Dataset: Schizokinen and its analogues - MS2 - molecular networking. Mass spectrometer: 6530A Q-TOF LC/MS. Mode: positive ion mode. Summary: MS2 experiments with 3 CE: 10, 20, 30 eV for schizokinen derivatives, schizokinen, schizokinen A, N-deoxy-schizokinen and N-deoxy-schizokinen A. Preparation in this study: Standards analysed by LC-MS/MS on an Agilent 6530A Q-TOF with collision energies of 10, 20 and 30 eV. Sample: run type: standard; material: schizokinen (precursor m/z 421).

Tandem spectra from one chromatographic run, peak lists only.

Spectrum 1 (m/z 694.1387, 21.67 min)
over 70%	506.0497 694.1459
30 to 70%	336.9713 600.0997
10 to 30%	82.9454 218.0275 412.9950 505.9781 507.0647 600.6246

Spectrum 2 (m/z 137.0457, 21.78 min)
over 70%	137.0459
10 to 30%	120.0744

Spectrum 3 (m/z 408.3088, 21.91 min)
over 70%	81.0165
30 to 70%	195.1227
10 to 30%	150.0849
up to 10%	364.1664

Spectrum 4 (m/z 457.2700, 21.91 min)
over 70%	273.1110
10 to 30%	273.1992
up to 10%	272.7593 323.0535

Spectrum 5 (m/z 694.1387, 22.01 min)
over 70%	506.0649 600.0949
30 to 70%	694.1452
10 to 30%	413.0115
up to 10%	256.0192

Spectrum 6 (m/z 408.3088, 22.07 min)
over 70%	94.0257
30 to 70%	81.0144
10 to 30%	250.1698

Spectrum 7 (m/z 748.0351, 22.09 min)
over 70%	616.0244 693.9808
30 to 70%	71.0460 362.9118 748.0279
10 to 30%	278.9316 579.3687 599.0749
up to 10%	675.9380 694.4755

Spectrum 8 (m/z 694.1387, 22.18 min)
over 70%	506.0508 600.0981 694.1313
30 to 70%	353.9965
10 to 30%	255.2006 350.0461
up to 10%	538.4838

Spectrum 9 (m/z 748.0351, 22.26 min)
over 70%	693.9980 748.0317
30 to 70%	288.1586 419.9922 592.0026
10 to 30%	297.9498 317.9321 368.9655 449.9599 675.9924

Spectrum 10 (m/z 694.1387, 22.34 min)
over 70%	506.0573 694.1413
30 to 70%	213.9028 600.1022
10 to 30%	141.0662 173.1291 412.0089 444.0870
up to 10%	441.0678 507.0522

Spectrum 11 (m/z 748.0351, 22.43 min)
over 70%	693.9957
10 to 30%	164.9613 185.1003 655.9758 676.0153
up to 10%	451.9440 561.9524

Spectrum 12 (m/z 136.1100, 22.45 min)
over 70%	136.1118
10 to 30%	121.0851
up to 10%	121.1638

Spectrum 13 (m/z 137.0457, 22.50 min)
over 70%	137.0426
10 to 30%	67.0528
up to 10%	93.0739 122.0923

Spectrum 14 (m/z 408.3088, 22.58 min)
over 70%	81.0199
30 to 70%	122.0573 192.1262
up to 10%	286.0620 331.2047

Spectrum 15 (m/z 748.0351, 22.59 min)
over 70%	693.9739 748.0383
30 to 70%	655.9636 675.9589
10 to 30%	161.0256 246.9125 391.9152 391.9832 480.0115
up to 10%	694.1607

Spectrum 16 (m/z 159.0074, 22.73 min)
over 70%	62.4066 64.9765
up to 10%	93.2716

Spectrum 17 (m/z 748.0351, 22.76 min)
over 70%	693.9813
30 to 70%	748.0275
10 to 30%	319.9333 561.9638 675.9720
up to 10%	82.9436 285.0137 434.9384 543.9470 563.9773

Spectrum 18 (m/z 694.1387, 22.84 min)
over 70%	694.1319
30 to 70%	506.0537 600.1024
10 to 30%	141.0645 430.0003
up to 10%	122.0126 447.2275 488.1225 507.2604 524.0316

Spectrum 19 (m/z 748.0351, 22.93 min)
over 70%	693.9753
30 to 70%	449.9549 675.9798 748.0436
10 to 30%	153.9722 429.9414 430.9155 431.9340 523.9426 655.9818

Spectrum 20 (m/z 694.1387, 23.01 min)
over 70%	694.1414
30 to 70%	600.0994
10 to 30%	506.0585
up to 10%	314.0312 430.0107 686.4980

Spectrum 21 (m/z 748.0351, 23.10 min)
over 70%	693.9813
10 to 30%	153.9791 165.9409 357.9408 361.8989 431.9478 675.9926 712.4036 748.0308
up to 10%	730.4944

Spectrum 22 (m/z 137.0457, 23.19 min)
over 70%	137.0449
10 to 30%	119.0318

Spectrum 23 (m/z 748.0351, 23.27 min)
over 70%	693.9884
30 to 70%	477.0016 655.9626 748.0250
10 to 30%	175.9860 236.9480
up to 10%	644.0220 675.9691

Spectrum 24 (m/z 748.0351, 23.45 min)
over 70%	693.9792
30 to 70%	210.9599 561.9705 563.9533 675.9800
10 to 30%	188.9512 330.9669 358.1954 449.9465 469.9432

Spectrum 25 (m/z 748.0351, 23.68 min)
over 70%	693.9836
30 to 70%	675.9751
10 to 30%	247.9876 259.9332 677.0465
up to 10%	357.9476 377.3303 449.9661 466.8868 563.9638

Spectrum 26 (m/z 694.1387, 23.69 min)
over 70%	600.0889 694.1330
30 to 70%	506.0537
10 to 30%	507.0484

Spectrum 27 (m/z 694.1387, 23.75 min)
over 70%	694.1287
30 to 70%	506.0499 600.0967
up to 10%	413.0055 506.7892 510.7467

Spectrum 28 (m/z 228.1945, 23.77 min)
over 70%	95.0834
10 to 30%	55.0549 147.1061

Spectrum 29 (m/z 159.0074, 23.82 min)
over 70%	64.9801

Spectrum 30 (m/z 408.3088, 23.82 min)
over 70%	81.0167
30 to 70%	94.0217 193.1394
up to 10%	172.2801

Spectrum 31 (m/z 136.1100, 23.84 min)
over 70%	136.1101
10 to 30%	121.0818

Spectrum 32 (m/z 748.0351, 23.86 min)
over 70%	693.9962
30 to 70%	655.9785 675.9705
10 to 30%	279.9738 449.9393 676.9696 748.0323

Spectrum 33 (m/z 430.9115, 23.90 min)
over 70%	158.9620
30 to 70%	64.9764
10 to 30%	98.9179
up to 10%	64.7959 65.4462 130.6938

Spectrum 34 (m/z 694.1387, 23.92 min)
over 70%	506.0704 694.1337
30 to 70%	166.0611 600.0960
10 to 30%	336.9586 524.0692
up to 10%	362.8049 507.0527

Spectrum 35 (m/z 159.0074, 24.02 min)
over 70%	64.9782
up to 10%	65.0475

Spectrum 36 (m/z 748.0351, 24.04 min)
over 70%	675.9805
30 to 70%	207.1079 693.9984
10 to 30%	227.9161 319.1263 460.9141 561.9520 563.9253 615.9826
up to 10%	166.0236

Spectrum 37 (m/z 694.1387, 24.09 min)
over 70%	506.0519 694.1473
10 to 30%	336.9637 600.1057
up to 10%	244.0589

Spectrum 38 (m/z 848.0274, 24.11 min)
over 70%	56.0503 807.9891
30 to 70%	655.9527
10 to 30%	523.9297
up to 10%	374.1313 441.9879 675.9734

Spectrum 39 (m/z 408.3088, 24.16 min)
over 70%	337.3893
30 to 70%	178.1233
10 to 30%	81.0190 195.1161
up to 10%	94.0262 172.1943 337.6702

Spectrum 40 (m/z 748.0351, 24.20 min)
over 70%	694.0005
30 to 70%	583.9600 748.0296
10 to 30%	148.9624 675.9999 694.1306
up to 10%	327.2473 431.0771 500.0119 729.4019

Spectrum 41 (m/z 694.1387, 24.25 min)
over 70%	506.0618 694.1365
10 to 30%	412.9992 600.1208
up to 10%	213.0764 252.0689 491.4461

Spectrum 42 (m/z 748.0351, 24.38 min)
over 70%	694.0066
10 to 30%	449.9535 563.9858
up to 10%	243.7964 561.9525 572.0647 675.9822 687.4283 694.9630 730.4786

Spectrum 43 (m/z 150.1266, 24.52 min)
over 70%	150.1278
30 to 70%	135.1105
10 to 30%	132.0986

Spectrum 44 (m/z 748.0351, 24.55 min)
over 70%	693.9899
10 to 30%	228.8987 302.9701 449.9600 561.9554
up to 10%	236.9620 245.9331 544.9487 675.9751 733.4147

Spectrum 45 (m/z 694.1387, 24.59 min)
over 70%	506.0541
30 to 70%	600.0994 694.1353
up to 10%	506.2386 507.0670

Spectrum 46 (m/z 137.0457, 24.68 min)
over 70%	137.0455
10 to 30%	137.0984

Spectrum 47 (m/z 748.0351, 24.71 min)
over 70%	693.9908
30 to 70%	227.9253
10 to 30%	380.0149 407.9915 503.9968 675.9786 748.0387
up to 10%	541.9581 633.3563 655.9766

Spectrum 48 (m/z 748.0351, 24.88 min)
over 70%	55.0532
30 to 70%	675.9686 676.9621 693.9839
10 to 30%	225.9200 234.9794 543.9758
up to 10%	561.9620

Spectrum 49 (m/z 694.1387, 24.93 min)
over 70%	600.0915
30 to 70%	506.0579
10 to 30%	336.9597
up to 10%	243.0087

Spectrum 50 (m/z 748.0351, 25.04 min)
over 70%	693.9841
30 to 70%	730.4389 748.0359
10 to 30%	480.0181
up to 10%	543.9647 544.0237 694.9806

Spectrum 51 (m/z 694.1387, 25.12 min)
over 70%	600.0986
30 to 70%	694.1309
10 to 30%	506.0437
up to 10%	351.0298

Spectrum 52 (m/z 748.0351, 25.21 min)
over 70%	693.9803
10 to 30%	55.0528 328.9375 333.1403 449.9461
up to 10%	479.9977 590.7834 593.1904 655.9758 675.9632

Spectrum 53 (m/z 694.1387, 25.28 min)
over 70%	506.0530 600.1056
30 to 70%	293.0147
10 to 30%	294.0027 309.2708 335.9738 430.0033
up to 10%	214.0312 293.1282 506.1993

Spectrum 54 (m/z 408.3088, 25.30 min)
over 70%	81.0191 95.0364
10 to 30%	94.0239 137.0804
up to 10%	164.0994

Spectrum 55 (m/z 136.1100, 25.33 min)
over 70%	136.1109
10 to 30%	136.0558 136.1609

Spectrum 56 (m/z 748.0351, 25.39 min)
over 70%	693.9860
10 to 30%	177.9704 178.9790 523.9469 688.8627
up to 10%	212.9062 299.9347 357.9444 561.9636 675.9449

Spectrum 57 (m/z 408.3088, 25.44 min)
over 70%	81.0161 94.0250
30 to 70%	89.0572
10 to 30%	150.0798
up to 10%	94.0905

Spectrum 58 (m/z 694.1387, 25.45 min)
over 70%	600.1005
30 to 70%	333.0453 506.0466 524.0629 694.1348
10 to 30%	412.0117 430.0135

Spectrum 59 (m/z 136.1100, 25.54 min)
over 70%	136.1104
10 to 30%	94.0452

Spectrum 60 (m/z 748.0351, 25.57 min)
over 70%	693.9859 748.0389
30 to 70%	315.2057 357.9441 583.3172
10 to 30%	132.9865 469.9456
up to 10%	379.0281 675.9655 694.7542
